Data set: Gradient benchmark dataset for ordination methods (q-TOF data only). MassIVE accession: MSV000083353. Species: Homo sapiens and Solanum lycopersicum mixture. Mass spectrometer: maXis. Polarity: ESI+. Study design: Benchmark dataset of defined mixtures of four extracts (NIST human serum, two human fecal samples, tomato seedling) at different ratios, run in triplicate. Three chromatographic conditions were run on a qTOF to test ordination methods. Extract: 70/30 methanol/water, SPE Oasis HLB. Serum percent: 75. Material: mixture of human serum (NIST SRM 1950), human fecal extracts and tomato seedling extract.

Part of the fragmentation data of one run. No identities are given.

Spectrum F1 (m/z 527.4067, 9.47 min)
98.9743 <19> 109.0998 <7> 116.9874 <6> 134.9968 <5> 158.9962 <2> 168.1157 <5>
177.1223 <4> 180.1188 <3> 184.0768 <6> 189.1225 <100> 190.1242 <5> 198.1279 <83>
321.2799 <7> 335.2264 <8> 353.2356 <3> 358.2638 <53> 358.7674 <19> 359.2330 <4>
359.2641 <6> 377.2372 <40> 378.2409 <12> 379.2372 <3>

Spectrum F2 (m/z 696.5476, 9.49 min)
189.1218 <18> 198.1276 <25> 358.2629 <65> 358.7647 <29> 359.2660 <8> 361.2710 <100>
362.2731 <9> 377.2360 <7>

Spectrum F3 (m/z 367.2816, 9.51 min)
95.0870 <9> 98.9747 <28> 116.9852 <14> 131.0008 <30> 134.9955 <14> 149.0125 <29>
157.0160 <9> 162.9674 <11> 167.0222 <19> 169.0099 <9> 175.1481 <9> 179.0094 <8>
183.0284 <21> 189.1228 <9> 191.0282 <15> 198.1279 <13> 201.0256 <9> 203.0203 <13>
241.0359 <9> 331.1899 <8> 337.2048 <21> 367.2800 <100>

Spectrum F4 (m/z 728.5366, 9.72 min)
131.0007 <2> 149.0115 <2> 167.0237 <2> 197.1198 <11> 243.1414 <2> 263.2375 <4>
319.1952 <4> 337.2049 <16> 338.2107 <2> 374.2585 <26> 374.7583 <12> 375.2551 <9>
377.2658 <100> 378.2692 <10> 393.2330 <3>

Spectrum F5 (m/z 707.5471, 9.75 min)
137.0533 <2> 184.0714 <6> 185.0930 <3> 211.0088 <4> 321.2560 <3> 331.0417 <2>
335.1651 <9> 337.2112 <3> 353.1989 <4> 353.2658 <66> 354.2736 <10> 355.2067 <3>
372.1868 <3> 375.2025 <3> 375.2535 <47> 376.2559 <11> 377.2646 <100> 378.2759 <19>
379.2714 <4> 622.0273 <5> 644.7017 <2>

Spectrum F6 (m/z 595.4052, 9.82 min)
119.0893 <2> 247.1053 <3> 277.1081 <3> 315.2189 <2> 317.1792 <100> 318.1832 <21>
319.1908 <3> 321.1807 <2> 335.1889 <58> 336.1914 <7> 337.1832 <2> 358.2077 <3>

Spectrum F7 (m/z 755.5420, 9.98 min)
343.2556 <2> 374.3012 <16> 375.2501 <100> 375.3081 <6> 376.2555 <19> 377.2604 <4>
401.2776 <3> 403.2818 <42> 404.2837 <13>

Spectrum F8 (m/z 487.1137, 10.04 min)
114.0888 <8> 185.1641 <10> 199.0110 <5> 210.0958 <6> 226.0356 <5> 227.0415 <6>
229.0405 <6> 237.0495 <6> 312.8998 <6> 321.2709 <7> 335.1759 <6> 349.1933 <9>
356.3348 <10> 426.0508 <5> 484.3560 <8> 484.8072 <5> 485.1092 <100> 485.3648 <71>
487.1095 <53>

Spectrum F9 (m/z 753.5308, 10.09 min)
125.0226 <5> 375.2509 <100> 376.2564 <25> 377.2585 <2> 399.1911 <3> 401.1929 <3>
401.2666 <89> 402.2693 <22> 403.2820 <7>

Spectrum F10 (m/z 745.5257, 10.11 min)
125.0217 <2> 333.2412 <2> 375.1960 <4> 375.2505 <100> 376.2540 <23> 377.2579 <2>
393.2612 <88> 394.2626 <23> 395.2695 <2>

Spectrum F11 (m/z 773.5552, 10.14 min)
333.2371 <4> 393.2603 <100> 394.2632 <20> 395.2699 <3> 401.2653 <8> 402.2708 <2>
403.2795 <56> 404.2842 <17>

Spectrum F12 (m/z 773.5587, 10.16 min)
104.1113 <5> 179.1097 <4> 372.9664 <5> 393.1912 <6> 393.2574 <100> 394.2655 <34>
395.2680 <11> 395.3096 <4> 401.2669 <6> 403.2810 <54> 404.2834 <15> 533.3132 <4>

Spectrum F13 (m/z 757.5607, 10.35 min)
341.2432 <2> 379.2838 <27> 380.2834 <4> 401.2664 <100> 402.2664 <27> 403.2716 <4>

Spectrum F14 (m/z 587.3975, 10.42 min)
98.9745 <9> 113.0587 <20> 188.1155 <13> 197.1158 <7> 201.0069 <7> 209.1193 <100>
218.1244 <78> 219.0203 <14> 301.2528 <14> 333.1749 <9> 333.2112 <12> 357.2112 <26>
361.2018 <11> 375.2209 <69> 376.2253 <14> 377.2314 <7> 398.2568 <28> 398.7569 <12>
399.2214 <18> 400.2236 <7> 417.2308 <23> 558.0098 <13>

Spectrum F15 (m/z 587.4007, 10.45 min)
98.9736 <7> 113.0599 <16> 177.0043 <11> 179.1102 <5> 188.1131 <7> 197.1201 <8>
209.1189 <100> 218.1252 <56> 219.0168 <14> 333.2065 <9> 334.2106 <6> 357.2082 <25>
358.2193 <6> 361.2033 <12> 375.2192 <72> 376.2228 <19> 398.2569 <30> 398.7645 <11>
399.2204 <21> 400.2221 <7> 417.2297 <21> 558.0176 <16>

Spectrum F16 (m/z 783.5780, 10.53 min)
401.2651 <100> 402.2676 <30> 403.2720 <5> 405.2970 <56> 406.2991 <5>

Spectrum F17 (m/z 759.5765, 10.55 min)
377.2654 <100> 378.2697 <24> 379.2715 <5> 401.2672 <4> 402.2695 <3> 405.2971 <76>
406.2998 <19> 407.3028 <2>

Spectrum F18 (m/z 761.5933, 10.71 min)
377.2656 <17> 378.2700 <4> 379.2813 <50> 380.2845 <10> 405.2972 <100> 406.3009 <26>
407.3052 <3>

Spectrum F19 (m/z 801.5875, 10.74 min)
133.0615 <3> 152.9670 <3> 184.0719 <3> 247.1564 <3> 255.1212 <3> 277.2518 <3>
323.1833 <3> 359.2506 <7> 360.2639 <4> 377.2871 <3> 401.2678 <6> 402.2671 <9>
403.2728 <3> 405.2164 <3> 405.2951 <46> 406.2974 <15> 411.2063 <4> 417.2692 <6>
419.2779 <100> 420.2815 <24> 421.2878 <4> 444.2482 <3>

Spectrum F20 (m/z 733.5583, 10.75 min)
377.2657 <100> 378.2699 <26> 379.2792 <15> 380.2854 <3>

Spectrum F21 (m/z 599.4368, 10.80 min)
319.1935 <27> 320.1965 <6> 337.2044 <100> 338.2078 <18> 355.2158 <6>

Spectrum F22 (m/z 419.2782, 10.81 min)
136.0388 <2> 137.0441 <2> 140.8964 <3> 142.9799 <3> 146.9974 <2> 154.0513 <2>
158.9113 <2> 211.9287 <3> 212.9413 <2> 226.9145 <9> 255.2048 <2> 271.0709 <2>
273.0842 <3> 317.1816 <2> 333.1681 <3> 334.1866 <3> 335.1931 <5> 351.1875 <3>
359.2559 <12> 379.1579 <3> 417.3162 <6> 419.2752 <100>

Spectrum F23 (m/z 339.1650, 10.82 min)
116.9857 <24> 130.9992 <48> 140.9829 <40> 142.9803 <25> 142.9977 <31> 153.0217 <23>
155.0011 <30> 157.0159 <35> 161.0078 <22> 166.9989 <29> 169.0158 <28> 170.9976 <46>
172.9887 <21> 174.9887 <64> 176.9868 <27> 183.0305 <25> 184.9855 <22> 185.0109 <47>
186.9990 <21> 189.0051 <100> 191.0037 <36> 337.2057 <26>

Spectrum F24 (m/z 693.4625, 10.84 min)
174.9888 <13> 185.0099 <16> 189.0045 <36> 191.0007 <11> 203.0203 <23> 209.0815 <11>
211.0277 <10> 215.0216 <11> 225.0420 <20> 227.0416 <9> 239.0564 <16> 243.0573 <10>
334.1664 <12> 335.1593 <35> 336.1673 <15> 337.1091 <16> 337.1670 <100> 338.1732 <26>
339.1588 <35> 355.1924 <34> 413.2166 <12> 622.0256 <11>

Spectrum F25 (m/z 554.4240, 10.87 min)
95.0843 <4> 109.1013 <4> 131.0000 <16> 135.1105 <8> 149.0138 <18> 167.0253 <15>
207.1309 <11> 223.0509 <20> 235.1437 <5> 244.1496 <12> 265.2548 <12> 321.2100 <27>
322.2128 <5> 339.2195 <100> 339.2887 <12> 340.2221 <22> 357.2301 <23> 376.2760 <20>
376.7744 <13> 395.2434 <16> 396.2546 <7> 413.2545 <10>

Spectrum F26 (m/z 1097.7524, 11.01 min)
267.0874 <3> 269.0335 <6> 283.0481 <8> 285.0427 <5> 297.0645 <4> 313.0919 <3>
335.1872 <5> 337.1656 <7> 339.1109 <7> 349.2039 <12> 353.1313 <4> 359.1875 <5>
374.2047 <4> 375.1979 <9> 377.1986 <12> 379.2040 <6> 416.2129 <3> 435.2158 <6>
437.2201 <100> 438.2242 <26> 439.2199 <27> 440.2214 <4>

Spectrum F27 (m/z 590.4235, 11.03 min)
98.9761 <7> 177.0076 <6> 189.1222 <13> 198.1285 <7> 201.0099 <5> 210.1274 <100>
219.0161 <15> 219.1332 <40> 321.2788 <33> 322.2819 <5> 335.2260 <14> 359.2247 <84>
360.2282 <21> 363.2210 <7> 377.2354 <65> 378.2382 <15> 400.2742 <30> 400.7747 <23>
401.2355 <47> 402.2399 <9> 419.2473 <23> 420.2468 <9>

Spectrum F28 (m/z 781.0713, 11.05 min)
210.1272 <5> 219.1325 <3> 400.2733 <16> 400.7749 <8> 401.2768 <3> 403.2810 <100>
404.2846 <15>

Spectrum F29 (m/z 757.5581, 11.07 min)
377.2664 <24> 378.2714 <6> 403.2815 <100> 404.2851 <23> 405.2911 <4>

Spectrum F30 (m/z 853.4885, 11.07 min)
201.0395 <7> 269.0318 <9> 283.0449 <13> 297.0658 <13> 311.0853 <7> 335.1867 <12>
339.1087 <10> 341.1004 <7> 349.2026 <24> 351.1995 <11> 374.2011 <20> 375.1983 <23>
377.1985 <22> 403.2869 <14> 404.2845 <7> 416.2083 <7> 417.2045 <11> 435.2092 <11>
437.2212 <100> 438.2234 <33> 439.2133 <34> 440.2184 <8>

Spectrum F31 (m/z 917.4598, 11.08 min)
303.2563 <6> 359.1803 <8> 359.2163 <6> 377.2403 <10> 401.2383 <8> 403.2841 <19>
417.1394 <16> 418.1376 <7> 419.2505 <13> 437.2237 <9> 439.2143 <8> 449.1320 <14>
450.1382 <6> 453.1608 <7> 459.1580 <7> 501.1650 <14> 515.1382 <10> 519.1714 <100>
520.1778 <28> 521.1786 <9> 533.1473 <8> 534.1560 <11>

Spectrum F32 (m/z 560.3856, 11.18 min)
95.0503 <17> 113.0580 <18> 173.0119 <16> 175.0063 <9> 181.0527 <10> 183.0309 <15>
185.0306 <6> 187.0262 <8> 189.0218 <6> 195.0660 <6> 197.0465 <20> 199.0460 <8>
201.0435 <7> 209.0834 <15> 211.0723 <7> 277.2522 <100> 278.2533 <20> 295.2617 <26>
309.1758 <10> 311.1652 <6> 367.1967 <7> 411.2023 <8>

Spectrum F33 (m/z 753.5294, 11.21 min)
125.0223 <4> 295.2661 <2> 377.2654 <100> 378.2673 <27> 379.2675 <3> 396.2877 <3>
399.2500 <56> 400.2551 <16> 401.2531 <3> 403.2797 <7>

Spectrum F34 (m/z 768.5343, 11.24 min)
136.0386 <9> 154.0446 <4> 160.0421 <5> 184.0695 <4> 187.1458 <4> 219.1033 <5>
356.2914 <5> 374.2811 <6> 375.2534 <5> 377.2668 <5> 391.2915 <6> 392.2231 <6>
392.2804 <100> 393.2808 <23> 394.2927 <5> 395.2773 <13> 399.2468 <13> 400.2557 <8>
402.1823 <5> 415.2859 <5> 525.7619 <4> 525.8806 <4>

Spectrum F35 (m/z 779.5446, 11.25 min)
136.0254 <3> 193.0881 <4> 304.2289 <3> 309.8645 <4> 363.1949 <5> 392.2723 <5>
398.2820 <4> 399.2511 <42> 400.2536 <18> 401.2454 <7> 403.2837 <100> 404.2893 <19>
405.2964 <7> 406.3138 <3> 721.8788 <3>

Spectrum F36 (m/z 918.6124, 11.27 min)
227.1363 <3> 236.0917 <4> 319.2391 <4> 337.2503 <16> 338.2575 <7> 339.2693 <3>
355.2679 <3> 380.1866 <4> 490.2152 <5> 490.2950 <100> 491.3009 <29> 492.3120 <12>
508.3053 <8> 509.3060 <3> 510.3157 <3> 526.3124 <11> 527.3423 <3> 846.5668 <3>
847.5699 <6> 865.5900 <3> 882.5961 <4> 900.5925 <4>

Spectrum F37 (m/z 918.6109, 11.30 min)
209.1310 <3> 236.0886 <3> 295.2368 <4> 319.2381 <5> 337.2498 <24> 338.2540 <9>
339.2614 <3> 357.2753 <3> 485.3613 <3> 490.2941 <100> 491.2961 <41> 492.2961 <8>
508.3057 <14> 509.3124 <4> 526.3130 <8> 846.5708 <3> 847.5699 <3> 864.5961 <4>
865.5920 <3> 882.5704 <4> 900.5815 <6> 901.5979 <3>

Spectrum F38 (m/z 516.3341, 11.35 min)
107.0886 <6> 132.0483 <4> 134.0609 <32> 135.0626 <6> 136.1120 <6> 144.0538 <7>
160.0399 <56> 161.0445 <5> 178.0501 <100> 179.0556 <12> 183.1145 <4> 196.0575 <27>
238.0717 <49> 239.0770 <6> 251.0928 <4> 260.1745 <4> 283.2654 <6> 374.2679 <4>
423.8214 <3>

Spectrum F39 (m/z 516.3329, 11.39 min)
132.0443 <4> 134.0588 <38> 147.1213 <4> 149.1306 <3> 160.0392 <49> 163.9731 <3>
178.0497 <100> 179.0495 <12> 196.0602 <7> 201.0448 <3> 217.8883 <3> 232.9132 <6>
236.9370 <4> 238.0714 <52> 239.0773 <5> 250.9188 <8> 284.2594 <3> 322.1588 <4>
356.2551 <4> 374.2658 <6> 381.2999 <3> 482.4328 <3>

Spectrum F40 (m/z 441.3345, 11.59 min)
105.0703 <2> 113.9732 <2> 119.0842 <2> 155.0059 <2> 158.0342 <54> 159.0364 <9>
160.0467 <8> 165.0883 <2> 179.1039 <2> 184.8905 <2> 190.0083 <2> 199.0755 <7>
200.0871 <2> 214.0961 <2> 251.0727 <2> 303.2745 <2> 305.2828 <30> 306.2846 <8>
307.2733 <2> 422.3123 <4> 439.1942 <2> 441.3306 <100>

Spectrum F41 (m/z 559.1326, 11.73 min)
98.0749 <3> 124.0414 <2> 223.0663 <6> 224.0353 <2> 224.0710 <3> 225.0424 <7>
226.0414 <7> 227.0468 <5> 268.9963 <3> 283.0576 <3> 287.0103 <6> 287.8719 <2>
287.9921 <3> 292.0145 <3> 301.0564 <3> 302.0480 <2> 356.0683 <3> 357.0697 <7>
372.1027 <3> 451.6610 <2> 474.2003 <3> 559.1324 <100>

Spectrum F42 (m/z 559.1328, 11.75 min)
223.0643 <5> 224.0627 <4> 225.0468 <7> 226.0507 <3> 227.0420 <6> 228.0443 <1>
267.0012 <1> 268.9933 <2> 283.0410 <1> 284.0314 <1> 285.0103 <3> 286.0097 <4>
287.0060 <4> 299.0682 <3> 300.0643 <2> 301.0581 <7> 302.0595 <2> 355.0720 <2>
356.0777 <3> 357.0682 <6> 358.0670 <3> 559.1313 <100>

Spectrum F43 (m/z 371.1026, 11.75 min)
149.0464 <4> 167.0544 <15> 168.0602 <4> 169.0365 <5> 225.0399 <6> 250.9669 <3>
265.0227 <4> 266.9994 <34> 268.0010 <9> 268.9815 <28> 269.9798 <12> 270.9748 <4>
281.0501 <10> 283.0293 <14> 285.0089 <100> 286.0108 <18> 287.0108 <12> 299.0611 <44>
300.0624 <14> 301.0568 <3> 303.0181 <6> 355.0713 <7>

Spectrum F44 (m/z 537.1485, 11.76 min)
167.0559 <11> 207.0334 <14> 223.0628 <62> 224.0637 <10> 225.0426 <73> 226.0450 <14>
227.0387 <10> 266.9999 <23> 268.9837 <8> 281.0513 <11> 285.0103 <100> 286.0107 <22>
287.0064 <14> 299.0613 <69> 300.0623 <22> 301.0613 <14> 303.0222 <13> 355.0699 <90>
356.0696 <27> 357.0666 <14> 371.1022 <12> 373.0813 <7>

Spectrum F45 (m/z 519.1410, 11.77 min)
149.0447 <21> 167.0556 <30> 168.0617 <6> 169.0448 <5> 184.0781 <8> 212.9994 <5>
225.0445 <10> 239.0983 <13> 265.0194 <5> 266.9930 <7> 281.0499 <21> 282.0477 <5>
283.0312 <17> 299.0032 <6> 299.0597 <100> 300.0602 <20> 301.0642 <11> 326.9651 <9>
344.9784 <20> 345.9825 <9> 346.9766 <8> 379.2724 <5>

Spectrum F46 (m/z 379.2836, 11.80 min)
95.0424 <6> 98.9781 <5> 113.0217 <5> 121.0660 <6> 125.0230 <7> 132.0082 <5>
132.9981 <6> 144.9596 <5> 145.0118 <5> 160.9750 <5> 175.0205 <5> 200.0754 <6>
210.0955 <9> 225.9122 <5> 227.2269 <5> 233.0677 <9> 249.1398 <6> 269.0791 <6>
279.2679 <5> 311.1233 <6> 353.2336 <11> 379.2787 <100>

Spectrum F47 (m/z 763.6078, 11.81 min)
184.0694 <2> 236.1628 <3> 250.1785 <5> 266.1756 <2> 379.2824 <100> 380.2857 <22>
381.2922 <4> 403.2821 <2> 407.3140 <44> 408.3184 <11>

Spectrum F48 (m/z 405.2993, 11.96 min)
93.0533 <6> 93.0749 <6> 95.0879 <9> 98.9881 <7> 108.0421 <11> 110.0616 <9>
119.0724 <7> 136.0395 <100> 179.1034 <6> 206.1222 <7> 248.1295 <6> 277.1652 <8>
321.2060 <10> 339.1344 <7> 339.2184 <79> 339.2678 <6> 340.2308 <7> 357.2350 <21>
362.3125 <6> 379.1513 <7> 388.2880 <11> 405.2986 <26>

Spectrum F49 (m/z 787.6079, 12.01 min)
184.0727 <33> 185.0788 <4> 359.2961 <3> 365.1329 <4> 401.2977 <4> 402.3066 <2>
403.2869 <6> 405.2943 <100> 406.3062 <22> 407.3098 <4> 617.4007 <2>

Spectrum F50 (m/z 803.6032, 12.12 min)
361.2744 <4> 405.2260 <2> 405.2968 <100> 406.3035 <23> 407.3056 <3> 421.1382 <4>
421.2927 <98> 422.2942 <32> 423.2963 <4>

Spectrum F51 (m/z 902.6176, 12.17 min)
154.0543 <3> 201.1628 <4> 215.1746 <4> 229.1644 <3> 236.0891 <5> 321.2634 <5>
339.2643 <16> 340.2664 <3> 355.2684 <6> 357.2798 <11> 358.2842 <4> 396.2030 <3>
405.2947 <4> 492.3110 <100> 493.3146 <32> 494.3134 <6> 508.3163 <5> 509.3033 <3>
848.5889 <4> 864.5637 <3> 866.5892 <3> 884.6051 <3>

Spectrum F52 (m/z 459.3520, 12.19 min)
95.0527 <5> 95.0876 <4> 109.1012 <6> 122.0780 <4> 124.1246 <3> 137.0984 <6>
149.0960 <12> 150.1053 <3> 163.1121 <4> 165.0915 <100> 166.0956 <6> 177.0914 <10>
184.9920 <3> 189.0868 <6> 191.1034 <10> 203.1110 <11> 205.1222 <10> 231.1366 <7>
235.2479 <3> 413.3430 <6> 441.3276 <6> 443.3492 <4>

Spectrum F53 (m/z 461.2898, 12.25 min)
108.0875 <3> 109.0999 <3> 119.0862 <3> 137.0950 <3> 149.0969 <4> 150.1004 <4>
165.0904 <100> 166.0953 <19> 167.0987 <3> 177.0931 <4> 191.0681 <4> 191.1066 <7>
203.1021 <3> 205.0660 <3> 205.1182 <10> 206.1247 <3> 237.1109 <3> 282.1536 <3>
396.3306 <3> 401.2757 <9> 414.3557 <3> 461.2870 <19>

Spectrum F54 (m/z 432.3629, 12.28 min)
122.0720 <3> 150.0679 <18> 151.0758 <100> 152.0809 <15> 163.0723 <2> 164.0829 <4>
165.0916 <3> 175.0795 <3> 177.0941 <4> 189.0927 <3> 191.1063 <31> 192.1109 <7>
205.1226 <5> 414.3492 <48> 415.3521 <12>

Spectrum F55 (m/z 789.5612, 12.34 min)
165.0860 <4> 184.0752 <46> 237.1419 <3> 395.2491 <9> 396.2599 <8> 397.2763 <6>
398.2824 <6> 405.3005 <5> 407.3147 <15> 408.3120 <5> 415.2747 <5> 491.1678 <3>
771.5392 <4> 787.5469 <67> 789.5577 <100>

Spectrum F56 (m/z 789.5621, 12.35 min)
184.0734 <100> 185.0711 <5> 190.9018 <5> 216.9629 <5> 381.2950 <5> 391.8747 <5>
395.2650 <6> 397.2741 <14> 403.2823 <5> 407.3151 <37> 408.3111 <9> 416.2978 <8>
632.4669 <5> 771.5786 <8> 787.5472 <76> 789.5559 <70>

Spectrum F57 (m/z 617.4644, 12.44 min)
244.9172 <12> 245.9377 <11> 289.9415 <18> 291.9461 <9> 331.9502 <10> 331.9785 <9>
332.9310 <16> 351.9670 <22> 352.9373 <11> 373.9656 <10> 393.9645 <30> 395.9746 <9>
413.9793 <20> 415.9792 <12> 455.9907 <16> 457.9846 <17> 475.9935 <41> 477.9908 <52>
540.0064 <97> 558.0219 <33> 615.4613 <25> 617.4602 <100>

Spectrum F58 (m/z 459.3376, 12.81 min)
98.9884 <5> 136.1185 <5> 144.0801 <11> 171.1120 <6> 172.0420 <6> 182.0605 <5>
184.0748 <5> 191.9807 <5> 193.0956 <5> 196.0993 <5> 222.0869 <7> 223.0873 <6>
224.0956 <100> 225.1021 <28> 236.0952 <5> 237.1003 <20> 291.0808 <5> 321.1977 <6>
347.1393 <8> 431.3380 <10> 459.3398 <44>

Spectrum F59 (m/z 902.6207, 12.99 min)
215.1785 <3> 229.1587 <4> 236.0901 <3> 243.1810 <2> 257.1877 <3> 321.2541 <5>
339.2696 <23> 340.2661 <3> 357.2794 <8> 358.2771 <4> 492.2095 <2> 492.3103 <100>
493.3135 <44> 494.3115 <7> 510.3239 <6> 866.5676 <2> 866.6033 <4> 867.5974 <3>
869.6058 <2> 884.5973 <4> 886.6082 <2> 902.6199 <4>

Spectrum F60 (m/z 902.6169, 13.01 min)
236.0915 <2> 321.2614 <5> 339.2693 <16> 340.2736 <3> 357.2794 <9> 492.3104 <100>
493.3142 <35> 494.3171 <6> 510.3205 <5> 511.3235 <2> 848.5798 <4> 849.5815 <2>
866.5851 <3> 867.5925 <2> 884.5991 <3> 902.6069 <2>

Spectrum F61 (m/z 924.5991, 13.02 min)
95.0864 <1> 293.0352 <2> 314.1898 <2> 492.3048 <2> 532.3044 <11> 533.3141 <2>
808.5378 <1> 922.0135 <10> 923.0311 <3> 924.5947 <100>

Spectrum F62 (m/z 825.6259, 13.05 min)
184.0756 <4> 189.1613 <2> 195.1406 <3> 215.1767 <4> 241.1966 <5> 247.1684 <2>
287.2025 <4> 289.2140 <7> 314.2265 <2> 339.2698 <2> 357.2788 <20> 358.2803 <4>
379.2997 <5> 397.2565 <7> 397.3083 <100> 398.2591 <4> 398.3140 <32> 399.3198 <8>
415.3115 <2> 416.3104 <2> 445.3301 <2> 753.5737 <4>

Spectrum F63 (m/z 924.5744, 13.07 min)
185.0967 <15> 197.0744 <16> 320.0922 <14> 365.2641 <13> 409.3221 <14> 532.3049 <38>
533.3238 <13> 535.3072 <14> 623.0660 <16> 922.0023 <100> 922.5747 <14>
